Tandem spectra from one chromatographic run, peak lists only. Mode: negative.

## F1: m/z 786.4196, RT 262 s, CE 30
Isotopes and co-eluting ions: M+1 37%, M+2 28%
(201.025, 999)
(318.092, 29)
(318.112, 109)
(435.185, 27)

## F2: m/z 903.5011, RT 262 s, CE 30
(201.026, 999)
(318.106, 614)
(318.145, 35)
(435.185, 62)

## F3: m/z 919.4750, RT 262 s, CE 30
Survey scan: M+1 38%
(217.002, 999)
(334.076, 524)
(334.094, 108)
(451.166, 62)

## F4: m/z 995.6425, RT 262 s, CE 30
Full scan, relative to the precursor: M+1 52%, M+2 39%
(176.092, 694)
(293.171, 779)
(410.249, 210)
(527.328, 999)
(644.409, 164)
(644.439, 21)

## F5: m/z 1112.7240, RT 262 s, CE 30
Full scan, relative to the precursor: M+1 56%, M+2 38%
(176.093, 207)
(293.171, 277)
(410.251, 49)
(527.330, 999)
(644.410, 832)
(761.497, 356)
(878.584, 35)

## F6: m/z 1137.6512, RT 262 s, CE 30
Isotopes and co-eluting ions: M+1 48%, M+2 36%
(318.103, 236)
(435.185, 414)
(527.336, 405)
(552.255, 519)
(552.287, 337)
(669.345, 999)
(786.410, 804)

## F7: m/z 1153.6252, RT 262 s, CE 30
(334.095, 252)
(568.240, 368)
(568.266, 174)
(685.320, 999)
(802.378, 92)
(802.444, 138)

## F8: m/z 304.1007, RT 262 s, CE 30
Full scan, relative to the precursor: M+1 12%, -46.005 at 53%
(46.997, 375)
(84.048, 501)
(109.042, 999)
(130.084, 935)
(141.070, 162)
(172.040, 538)

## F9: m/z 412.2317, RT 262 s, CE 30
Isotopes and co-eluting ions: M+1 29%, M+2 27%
(59.016, 999)
(60.992, 339)

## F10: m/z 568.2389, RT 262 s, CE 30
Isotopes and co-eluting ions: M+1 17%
(217.002, 999)

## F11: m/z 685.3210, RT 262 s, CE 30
(217.002, 999)

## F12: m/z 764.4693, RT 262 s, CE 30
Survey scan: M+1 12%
(60.993, 118)
(176.099, 101)
(177.098, 61)
(178.073, 999)
(178.100, 81)
(179.075, 213)
(295.155, 26)
(295.174, 26)

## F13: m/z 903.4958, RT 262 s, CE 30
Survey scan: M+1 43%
(201.023, 390)
(201.029, 182)
(318.104, 999)
(435.186, 307)

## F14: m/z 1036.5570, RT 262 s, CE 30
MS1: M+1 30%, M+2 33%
(217.006, 377)
(334.078, 511)
(568.214, 166)
(568.248, 999)
(685.290, 305)

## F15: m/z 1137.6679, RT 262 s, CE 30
(201.026, 256)
(318.110, 999)
(435.183, 452)
(552.246, 340)
(552.269, 425)
(669.328, 374)
(669.352, 374)
(786.441, 101)

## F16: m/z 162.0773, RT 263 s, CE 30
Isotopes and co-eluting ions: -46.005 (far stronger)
(44.999, 999)

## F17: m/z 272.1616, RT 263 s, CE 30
(59.014, 946)
(130.086, 999)
(157.139, 189)
(210.063, 146)

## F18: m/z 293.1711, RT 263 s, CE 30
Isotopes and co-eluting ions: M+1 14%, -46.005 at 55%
(59.014, 999)

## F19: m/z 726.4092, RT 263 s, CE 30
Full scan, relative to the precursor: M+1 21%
(141.015, 999)
(374.989, 479)

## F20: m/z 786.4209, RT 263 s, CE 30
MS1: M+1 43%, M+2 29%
(59.014, 27)
(201.024, 999)
(318.105, 247)

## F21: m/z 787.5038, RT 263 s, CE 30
(59.013, 188)
(176.089, 919)
(176.107, 122)
(201.023, 999)
(202.024, 805)
(293.163, 52)
(293.176, 157)
(318.108, 382)

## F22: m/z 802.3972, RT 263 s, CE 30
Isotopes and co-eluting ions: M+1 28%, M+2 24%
(217.001, 999)
(217.063, 38)
(334.082, 100)

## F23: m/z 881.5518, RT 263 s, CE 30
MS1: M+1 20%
(60.993, 32)
(176.090, 143)
(177.098, 107)
(178.072, 999)
(179.074, 189)
(179.088, 54)
(294.175, 92)
(295.145, 139)
(530.309, 186)

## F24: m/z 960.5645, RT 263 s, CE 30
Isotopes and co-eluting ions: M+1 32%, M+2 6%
(141.016, 999)
(258.094, 624)
(374.995, 752)

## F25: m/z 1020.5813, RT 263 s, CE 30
(201.022, 201)
(318.103, 894)
(435.175, 341)
(552.248, 999)

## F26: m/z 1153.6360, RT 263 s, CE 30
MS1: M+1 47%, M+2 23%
(217.000, 705)
(334.071, 547)
(568.218, 143)
(568.250, 999)
(685.295, 470)
(685.310, 235)
(685.334, 784)
(802.376, 679)
(802.411, 170)

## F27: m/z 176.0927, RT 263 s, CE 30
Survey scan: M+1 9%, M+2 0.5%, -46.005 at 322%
(59.015, 999)

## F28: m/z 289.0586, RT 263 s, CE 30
(59.015, 999)
(131.089, 106)
(172.142, 244)

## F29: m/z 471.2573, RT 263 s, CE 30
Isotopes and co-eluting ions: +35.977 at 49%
(236.986, 322)
(471.261, 999)

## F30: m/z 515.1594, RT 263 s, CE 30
(129.018, 798)
(129.025, 213)
(171.035, 490)
(455.122, 799)
(455.143, 999)
(471.257, 407)

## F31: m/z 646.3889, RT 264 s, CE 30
(59.015, 148)
(60.020, 32)
(60.993, 97)
(116.075, 74)
(176.089, 137)
(176.098, 36)
(177.095, 155)
(178.071, 999)

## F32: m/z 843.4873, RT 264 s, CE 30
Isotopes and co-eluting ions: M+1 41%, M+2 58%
(141.016, 999)
(258.094, 512)
(374.987, 300)
(375.165, 150)

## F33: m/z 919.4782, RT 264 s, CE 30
(217.003, 999)
(334.082, 549)
(451.153, 103)

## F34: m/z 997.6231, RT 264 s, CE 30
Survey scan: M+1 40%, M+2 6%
(60.992, 60)
(176.092, 128)
(177.091, 26)
(178.069, 552)
(178.092, 26)
(294.170, 132)
(295.152, 323)
(295.167, 58)
(412.228, 78)
(527.326, 310)
(528.343, 89)
(529.315, 999)
(646.390, 392)

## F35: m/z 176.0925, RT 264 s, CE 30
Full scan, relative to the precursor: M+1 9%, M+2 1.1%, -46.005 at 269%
(59.015, 999)

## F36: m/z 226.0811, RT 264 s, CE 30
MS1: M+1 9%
(59.014, 186)
(127.053, 213)
(130.087, 999)
(137.067, 105)

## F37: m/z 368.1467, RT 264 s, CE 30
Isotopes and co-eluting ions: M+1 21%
(112.043, 147)
(153.095, 57)
(171.103, 999)

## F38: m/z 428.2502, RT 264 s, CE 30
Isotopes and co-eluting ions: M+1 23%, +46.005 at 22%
(116.074, 32)
(130.087, 67)
(214.158, 115)
(428.255, 999)

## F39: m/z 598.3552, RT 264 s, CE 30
(130.091, 33)
(241.131, 33)
(281.196, 36)
(299.220, 87)
(598.355, 999)

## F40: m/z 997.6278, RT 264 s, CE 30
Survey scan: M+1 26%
(176.090, 54)
(178.072, 389)
(293.170, 116)
(295.138, 47)
(295.151, 209)
(295.168, 70)
(412.253, 27)
(528.335, 156)
(529.306, 999)
(646.382, 69)

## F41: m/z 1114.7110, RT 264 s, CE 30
(178.073, 116)
(295.151, 92)
(412.230, 108)
(528.333, 31)
(529.314, 444)
(645.393, 102)
(645.423, 135)
(646.393, 999)
(763.444, 110)
(763.469, 74)
(763.488, 37)

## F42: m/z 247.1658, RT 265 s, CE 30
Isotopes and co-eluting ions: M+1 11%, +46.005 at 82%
(130.089, 999)

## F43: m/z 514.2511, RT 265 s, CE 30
(257.162, 102)
(452.239, 34)
(470.225, 999)

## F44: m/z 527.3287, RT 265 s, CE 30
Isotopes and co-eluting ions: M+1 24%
(59.014, 331)
(176.093, 999)

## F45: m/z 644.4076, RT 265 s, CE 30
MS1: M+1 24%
(59.015, 50)
(176.092, 999)
(600.366, 67)

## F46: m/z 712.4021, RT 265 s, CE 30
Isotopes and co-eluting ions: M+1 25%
(217.001, 387)
(361.011, 999)

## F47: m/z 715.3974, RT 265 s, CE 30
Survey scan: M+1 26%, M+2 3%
(130.090, 25)
(715.402, 999)

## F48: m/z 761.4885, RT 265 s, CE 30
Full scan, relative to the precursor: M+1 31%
(59.013, 23)
(176.092, 999)
(293.166, 180)

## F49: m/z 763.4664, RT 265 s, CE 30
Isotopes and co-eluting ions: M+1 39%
(60.996, 27)
(176.095, 183)
(177.097, 31)
(178.074, 999)
(295.149, 158)

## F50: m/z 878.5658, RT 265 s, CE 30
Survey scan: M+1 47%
(176.094, 999)
(293.168, 603)
(410.257, 96)
(527.323, 55)
(527.353, 82)

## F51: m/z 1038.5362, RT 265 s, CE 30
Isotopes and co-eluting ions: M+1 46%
(391.142, 263)
(508.232, 751)
(526.228, 306)
(625.283, 999)
(742.361, 726)

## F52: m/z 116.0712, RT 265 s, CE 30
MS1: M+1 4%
(58.008, 999)

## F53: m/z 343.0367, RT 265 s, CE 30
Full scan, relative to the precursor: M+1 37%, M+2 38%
(59.015, 463)
(157.034, 97)
(201.024, 999)
(283.278, 58)

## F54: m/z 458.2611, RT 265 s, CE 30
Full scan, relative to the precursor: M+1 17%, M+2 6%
(428.248, 999)
(428.266, 999)

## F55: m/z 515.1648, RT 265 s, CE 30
(89.023, 21)
(129.019, 436)
(143.040, 26)
(279.077, 37)
(323.104, 197)
(455.120, 93)
(455.140, 865)
(471.240, 999)
(471.252, 190)
(471.280, 143)
(485.262, 145)

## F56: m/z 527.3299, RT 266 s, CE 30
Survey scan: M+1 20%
(59.014, 397)
(176.093, 999)

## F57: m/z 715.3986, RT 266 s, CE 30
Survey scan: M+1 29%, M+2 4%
(685.392, 999)
(685.405, 600)

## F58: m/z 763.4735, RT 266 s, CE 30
(176.091, 174)
(178.072, 999)
(715.386, 281)

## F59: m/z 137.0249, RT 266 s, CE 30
(136.019, 999)

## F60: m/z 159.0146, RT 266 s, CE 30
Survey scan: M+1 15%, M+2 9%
(58.833, 98)
(59.014, 999)

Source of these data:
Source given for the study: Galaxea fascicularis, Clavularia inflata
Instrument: ABI Sciex 6600 TripleTOF
Preparation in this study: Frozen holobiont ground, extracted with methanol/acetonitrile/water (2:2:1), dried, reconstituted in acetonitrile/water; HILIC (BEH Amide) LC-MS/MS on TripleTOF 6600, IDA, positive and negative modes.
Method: HILIC, negative mode
Material: whole coral holobiont
Time: 72 h
Treatment: control (27 °C)
Dataset: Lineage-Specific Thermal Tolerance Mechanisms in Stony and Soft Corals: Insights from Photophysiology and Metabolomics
